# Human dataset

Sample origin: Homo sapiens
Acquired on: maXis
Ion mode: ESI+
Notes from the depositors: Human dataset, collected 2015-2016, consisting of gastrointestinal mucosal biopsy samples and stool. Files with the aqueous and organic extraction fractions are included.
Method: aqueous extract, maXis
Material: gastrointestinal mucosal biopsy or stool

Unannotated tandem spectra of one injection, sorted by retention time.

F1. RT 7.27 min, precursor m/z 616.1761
peak 616.177 I=100
peak 557.163 I=44
peak 558.165 I=12
peak 614.179 I=6
peak 498.149 I=3
peak 555.165 I=3
peak 559.168 I=2
peak 543.142 I=1
peak 556.167 I=1

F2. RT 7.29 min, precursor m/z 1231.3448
peak 615.167 I=100
peak 616.172 I=64
peak 1231.345 I=32
peak 571.177 I=22
peak 617.174 I=21
peak 572.180 I=11
peak 597.155 I=7
peak 613.171 I=6
peak 498.147 I=6
peak 614.173 I=5
peak 129.102 I=5
peak 1229.356 I=5
peak 120.080 I=4
peak 136.075 I=4
peak 618.178 I=4
peak 560.153 I=4
peak 615.263 I=3
peak 569.180 I=3
peak 284.126 I=3
peak 570.178 I=2
peak 542.147 I=2
peak 573.184 I=2

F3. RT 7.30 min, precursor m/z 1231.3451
peak 615.169 I=100
peak 616.173 I=59
peak 1231.348 I=28
peak 571.178 I=23
peak 617.175 I=16
peak 572.179 I=9
peak 498.149 I=8
peak 613.171 I=7
peak 597.158 I=4
peak 129.102 I=4
peak 120.079 I=4
peak 614.178 I=4
peak 1229.354 I=3
peak 110.071 I=3
peak 556.155 I=3
peak 618.178 I=3
peak 542.135 I=2
peak 560.151 I=2
peak 573.183 I=2

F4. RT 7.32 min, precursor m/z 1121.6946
peak 326.166 I=100
peak 136.073 I=86
peak 315.124 I=76
peak 794.393 I=69
peak 314.113 I=67
peak 907.476 I=57
peak 454.223 I=54
peak 204.131 I=53
peak 120.079 I=51
peak 183.146 I=50
peak 129.101 I=45
peak 244.089 I=43
peak 1091.591 I=42
peak 284.193 I=40
peak 1020.558 I=38
peak 631.332 I=38
peak 525.260 I=36
peak 795.397 I=35
peak 211.141 I=30
peak 908.477 I=30
peak 616.166 I=29
peak 1021.558 I=29

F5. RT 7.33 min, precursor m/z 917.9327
peak 120.079 I=100
peak 136.074 I=95
peak 129.100 I=66
peak 315.125 I=60
peak 794.395 I=50
peak 326.166 I=47
peak 244.089 I=45
peak 183.146 I=44
peak 242.146 I=37
peak 284.192 I=35
peak 204.130 I=34
peak 795.397 I=31
peak 907.476 I=30
peak 631.331 I=25
peak 616.167 I=25
peak 908.475 I=24
peak 525.259 I=24
peak 478.185 I=24
peak 278.109 I=24
peak 185.126 I=21
peak 171.110 I=20
peak 221.125 I=20

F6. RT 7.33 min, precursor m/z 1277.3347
peak 615.160 I=100
peak 616.164 I=62
peak 1231.329 I=45
peak 1232.334 I=34
peak 571.169 I=23
peak 617.169 I=18
peak 1233.334 I=17
peak 794.387 I=8
peak 572.173 I=8
peak 1229.326 I=7
peak 326.167 I=6
peak 129.100 I=6
peak 613.164 I=6
peak 614.169 I=5
peak 631.332 I=5
peak 120.079 I=5
peak 618.174 I=5
peak 454.221 I=5
peak 498.145 I=4
peak 1234.339 I=4
peak 314.112 I=4
peak 907.475 I=4

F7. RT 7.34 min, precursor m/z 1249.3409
peak 616.167 I=100
peak 615.160 I=89
peak 1231.330 I=40
peak 1232.329 I=35
peak 617.168 I=30
peak 1233.338 I=17
peak 571.167 I=14
peak 614.168 I=10
peak 618.168 I=10
peak 1230.333 I=8
peak 572.169 I=8
peak 136.074 I=7
peak 120.079 I=7
peak 129.099 I=6
peak 613.164 I=6
peak 110.071 I=6
peak 557.153 I=5
peak 203.101 I=5
peak 101.072 I=5
peak 498.145 I=5
peak 1229.332 I=5
peak 189.118 I=4

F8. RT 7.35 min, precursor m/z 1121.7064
peak 326.168 I=100
peak 136.075 I=81
peak 794.398 I=79
peak 120.080 I=68
peak 907.481 I=61
peak 315.126 I=58
peak 204.133 I=57
peak 314.114 I=55
peak 244.090 I=52
peak 631.334 I=52
peak 454.225 I=51
peak 183.148 I=47
peak 1020.566 I=47
peak 1091.602 I=41
peak 129.101 I=40
peak 217.062 I=38
peak 525.263 I=37
peak 795.400 I=37
peak 908.484 I=34
peak 428.208 I=32
peak 242.149 I=31
peak 284.195 I=28

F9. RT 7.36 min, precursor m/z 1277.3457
peak 615.165 I=100
peak 616.169 I=68
peak 1231.340 I=45
peak 1232.342 I=33
peak 571.175 I=20
peak 617.172 I=17
peak 1233.347 I=15
peak 572.180 I=10
peak 129.100 I=7
peak 1229.347 I=7
peak 326.168 I=7
peak 794.392 I=6
peak 613.169 I=5
peak 244.091 I=5
peak 314.115 I=5
peak 1230.348 I=5
peak 1020.569 I=5
peak 183.147 I=4
peak 388.251 I=4
peak 597.156 I=4
peak 498.150 I=4
peak 454.224 I=4

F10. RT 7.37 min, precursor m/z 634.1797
peak 616.171 I=100
peak 557.155 I=30
peak 177.111 I=28
peak 129.102 I=27
peak 617.174 I=25
peak 181.109 I=20
peak 146.094 I=16
peak 155.119 I=16
peak 113.037 I=16
peak 103.054 I=15
peak 136.077 I=14
peak 226.156 I=14
peak 120.083 I=13
peak 110.070 I=13
peak 466.214 I=13
peak 437.234 I=13
peak 175.112 I=13
peak 384.713 I=12
peak 179.110 I=12
peak 195.083 I=12
peak 529.969 I=12
peak 240.131 I=12

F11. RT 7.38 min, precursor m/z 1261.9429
peak 616.185 I=100
peak 326.176 I=99
peak 794.414 I=81
peak 314.121 I=68
peak 204.137 I=68
peak 907.502 I=62
peak 454.236 I=61
peak 1020.586 I=53
peak 120.082 I=50
peak 741.335 I=49
peak 129.104 I=47
peak 315.131 I=45
peak 429.185 I=43
peak 631.349 I=43
peak 183.150 I=43
peak 136.078 I=42
peak 795.417 I=41
peak 1091.627 I=39
peak 525.273 I=39
peak 1021.592 I=30
peak 617.188 I=29
peak 284.199 I=29

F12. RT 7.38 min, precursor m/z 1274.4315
peak 615.177 I=100
peak 616.183 I=63
peak 1231.366 I=45
peak 1232.366 I=25
peak 617.188 I=20
peak 571.188 I=19
peak 1229.368 I=13
peak 907.498 I=12
peak 204.136 I=11
peak 613.182 I=9
peak 572.185 I=8
peak 326.174 I=8
peak 315.134 I=8
peak 794.423 I=8
peak 120.083 I=8
peak 136.077 I=7
peak 1233.373 I=7
peak 314.123 I=6
peak 631.351 I=6
peak 614.184 I=6
peak 1020.587 I=6
peak 313.189 I=6

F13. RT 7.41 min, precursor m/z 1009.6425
peak 136.076 I=100
peak 120.081 I=92
peak 183.148 I=67
peak 326.171 I=62
peak 244.093 I=60
peak 794.403 I=60
peak 315.128 I=57
peak 129.102 I=54
peak 204.134 I=44
peak 242.150 I=41
peak 454.229 I=38
peak 907.487 I=37
peak 284.198 I=37
peak 314.116 I=33
peak 428.213 I=32
peak 525.268 I=30
peak 795.406 I=28
peak 631.340 I=26
peak 429.180 I=24
peak 157.134 I=24
peak 173.073 I=24
peak 616.178 I=23

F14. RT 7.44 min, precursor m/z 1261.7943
peak 326.168 I=100
peak 204.133 I=54
peak 616.172 I=44
peak 907.483 I=43
peak 454.227 I=43
peak 794.397 I=41
peak 314.113 I=40
peak 741.318 I=36
peak 315.125 I=33
peak 1020.562 I=33
peak 129.101 I=32
peak 136.075 I=31
peak 631.333 I=30
peak 1091.599 I=27
peak 525.263 I=27
peak 795.399 I=26
peak 120.080 I=25
peak 908.489 I=24
peak 388.253 I=24
peak 617.174 I=23
peak 1092.600 I=21
peak 183.148 I=21

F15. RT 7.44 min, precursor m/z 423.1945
peak 423.195 I=100
peak 149.023 I=19
peak 159.974 I=12
peak 252.155 I=11
peak 155.994 I=10
peak 337.061 I=10
peak 287.778 I=10
peak 141.002 I=9
peak 162.982 I=9
peak 199.867 I=9
peak 252.894 I=9
peak 264.874 I=9
peak 311.365 I=9
peak 206.005 I=9
peak 280.064 I=9
peak 205.028 I=9
peak 153.022 I=8
peak 179.897 I=8
peak 311.000 I=8
peak 122.028 I=8
peak 181.120 I=8
peak 194.985 I=8

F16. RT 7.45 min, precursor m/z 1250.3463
peak 616.171 I=100
peak 615.163 I=79
peak 617.175 I=35
peak 1231.337 I=30
peak 1232.339 I=29
peak 120.079 I=29
peak 129.101 I=22
peak 571.175 I=21
peak 136.074 I=15
peak 226.116 I=15
peak 159.089 I=12
peak 1233.348 I=12
peak 280.128 I=12
peak 211.127 I=11
peak 110.072 I=10
peak 219.105 I=9
peak 572.175 I=9
peak 199.069 I=9
peak 191.116 I=9
peak 185.166 I=9
peak 1229.328 I=9
peak 211.137 I=8

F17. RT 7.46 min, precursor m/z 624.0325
peak 622.030 I=100
peak 540.005 I=13
peak 477.988 I=5
peak 558.015 I=4
peak 393.969 I=3
peak 624.033 I=2
peak 475.993 I=2
peak 413.978 I=2
peak 455.987 I=2

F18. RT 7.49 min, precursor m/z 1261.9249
peak 326.170 I=100
peak 616.175 I=72
peak 454.229 I=61
peak 794.401 I=61
peak 204.134 I=55
peak 314.117 I=53
peak 907.488 I=48
peak 315.127 I=48
peak 120.080 I=43
peak 631.342 I=40
peak 1020.572 I=39
peak 129.102 I=37
peak 136.075 I=35
peak 741.320 I=33
peak 183.147 I=33
peak 1091.608 I=31
peak 244.095 I=31
peak 617.181 I=29
peak 242.147 I=29
peak 525.265 I=28
peak 284.193 I=25
peak 173.072 I=24

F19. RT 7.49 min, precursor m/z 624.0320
peak 622.030 I=100
peak 540.005 I=12
peak 477.989 I=5
peak 558.016 I=5
peak 393.969 I=3
peak 624.033 I=3
peak 455.987 I=3
peak 475.993 I=3
peak 415.972 I=2

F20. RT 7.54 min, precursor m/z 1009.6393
peak 136.076 I=100
peak 120.081 I=86
peak 326.169 I=62
peak 183.148 I=60
peak 244.092 I=59
peak 315.128 I=56
peak 129.102 I=46
peak 794.403 I=39
peak 284.197 I=38
peak 314.118 I=34
peak 907.485 I=34
peak 171.112 I=32
peak 221.129 I=32
peak 454.224 I=29
peak 525.267 I=29
peak 217.066 I=27
peak 157.132 I=22
peak 204.133 I=22
peak 242.147 I=21
peak 216.100 I=21
peak 197.129 I=21
peak 110.071 I=20

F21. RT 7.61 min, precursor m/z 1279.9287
peak 616.172 I=100
peak 120.080 I=75
peak 615.167 I=69
peak 136.074 I=50
peak 129.101 I=49
peak 159.091 I=46
peak 617.173 I=46
peak 189.121 I=36
peak 571.176 I=33
peak 369.210 I=29
peak 169.100 I=28
peak 213.126 I=26
peak 1193.813 I=26
peak 1232.356 I=25
peak 110.070 I=24
peak 284.121 I=24
peak 231.118 I=24
peak 256.124 I=24
peak 199.119 I=23
peak 168.066 I=23
peak 315.205 I=23
peak 528.180 I=23

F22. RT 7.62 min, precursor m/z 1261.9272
peak 204.133 I=100
peak 326.169 I=98
peak 120.081 I=86
peak 1020.575 I=81
peak 314.118 I=77
peak 794.397 I=77
peak 183.149 I=71
peak 315.126 I=69
peak 138.054 I=66
peak 1092.606 I=66
peak 129.103 I=64
peak 454.230 I=63
peak 211.145 I=61
peak 455.230 I=55
peak 136.075 I=51
peak 317.220 I=50
peak 525.266 I=49
peak 327.174 I=48
peak 616.175 I=47
peak 388.251 I=45
peak 427.192 I=45
peak 221.127 I=45

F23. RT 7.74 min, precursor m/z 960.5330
peak 129.102 I=100
peak 136.076 I=100
peak 120.079 I=96
peak 204.084 I=70
peak 138.054 I=70
peak 159.092 I=67
peak 187.143 I=52
peak 110.072 I=51
peak 173.129 I=48
peak 126.054 I=46
peak 130.064 I=40
peak 197.126 I=39
peak 339.200 I=38
peak 247.110 I=37
peak 228.135 I=37
peak 811.401 I=36
peak 129.065 I=36
peak 298.175 I=35
peak 244.095 I=34
peak 213.086 I=34
peak 329.142 I=34
peak 155.079 I=33

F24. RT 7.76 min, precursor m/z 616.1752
peak 616.176 I=100
peak 557.163 I=58
peak 558.166 I=15
peak 614.179 I=8
peak 498.148 I=7
peak 559.167 I=4
peak 555.166 I=4
peak 133.086 I=2
peak 499.145 I=2
peak 556.169 I=2
peak 173.128 I=1
peak 152.059 I=1
peak 496.142 I=1
peak 543.149 I=1

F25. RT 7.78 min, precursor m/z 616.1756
peak 616.175 I=100
peak 557.162 I=44
peak 558.165 I=14
peak 614.178 I=9
peak 559.168 I=6
peak 498.151 I=5
peak 555.162 I=4
peak 499.150 I=2
peak 543.147 I=2
peak 133.088 I=2
peak 556.170 I=2
peak 144.074 I=1
peak 495.728 I=1
peak 199.122 I=1
peak 221.136 I=1
peak 511.155 I=1
peak 560.159 I=1
peak 600.168 I=1
peak 203.101 I=1
peak 131.089 I=1
peak 598.158 I=1
peak 271.124 I=1

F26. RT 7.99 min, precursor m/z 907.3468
peak 129.101 I=100
peak 110.071 I=96
peak 120.080 I=83
peak 159.093 I=63
peak 169.134 I=57
peak 201.118 I=54
peak 136.076 I=46
peak 197.127 I=44
peak 199.110 I=42
peak 229.117 I=36
peak 186.089 I=36
peak 226.119 I=35
peak 369.253 I=33
peak 330.130 I=33
peak 339.169 I=32
peak 173.091 I=32
peak 171.077 I=31
peak 212.101 I=31
peak 268.230 I=31
peak 204.085 I=31
peak 245.077 I=31
peak 299.173 I=30

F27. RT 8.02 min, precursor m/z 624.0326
peak 622.028 I=100
peak 540.004 I=14
peak 477.988 I=5
peak 558.014 I=4
peak 475.992 I=3
peak 393.970 I=3
peak 455.986 I=3
peak 413.975 I=2
peak 415.970 I=2

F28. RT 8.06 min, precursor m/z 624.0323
peak 622.029 I=100
peak 540.006 I=11
peak 477.988 I=5
peak 558.016 I=4
peak 455.985 I=3
peak 393.970 I=3
peak 475.993 I=3
peak 624.032 I=3

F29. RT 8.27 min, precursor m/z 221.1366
peak 149.023 I=100
peak 121.031 I=25
peak 150.023 I=15
peak 183.066 I=10
peak 178.969 I=10
peak 157.992 I=8
peak 114.958 I=8
peak 128.951 I=8
peak 136.933 I=8
peak 111.026 I=8
peak 137.963 I=8
peak 113.959 I=8
peak 164.905 I=7
peak 209.016 I=7
peak 93.032 I=7
peak 136.085 I=7
peak 168.005 I=7
peak 92.895 I=7
peak 96.935 I=7
peak 138.917 I=7
peak 156.895 I=6
peak 186.929 I=6

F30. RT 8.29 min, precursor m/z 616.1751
peak 616.175 I=100
peak 557.161 I=48
peak 558.164 I=25
peak 133.084 I=15
peak 160.044 I=8
peak 177.112 I=6
peak 134.091 I=6
peak 614.239 I=5
peak 539.998 I=5
peak 559.162 I=5
peak 476.060 I=5
peak 614.177 I=5
peak 142.060 I=5
peak 498.145 I=5
peak 423.091 I=5
peak 233.078 I=4
peak 188.100 I=4
peak 358.238 I=4
peak 244.172 I=4
peak 557.232 I=4
peak 102.068 I=4
peak 144.081 I=4
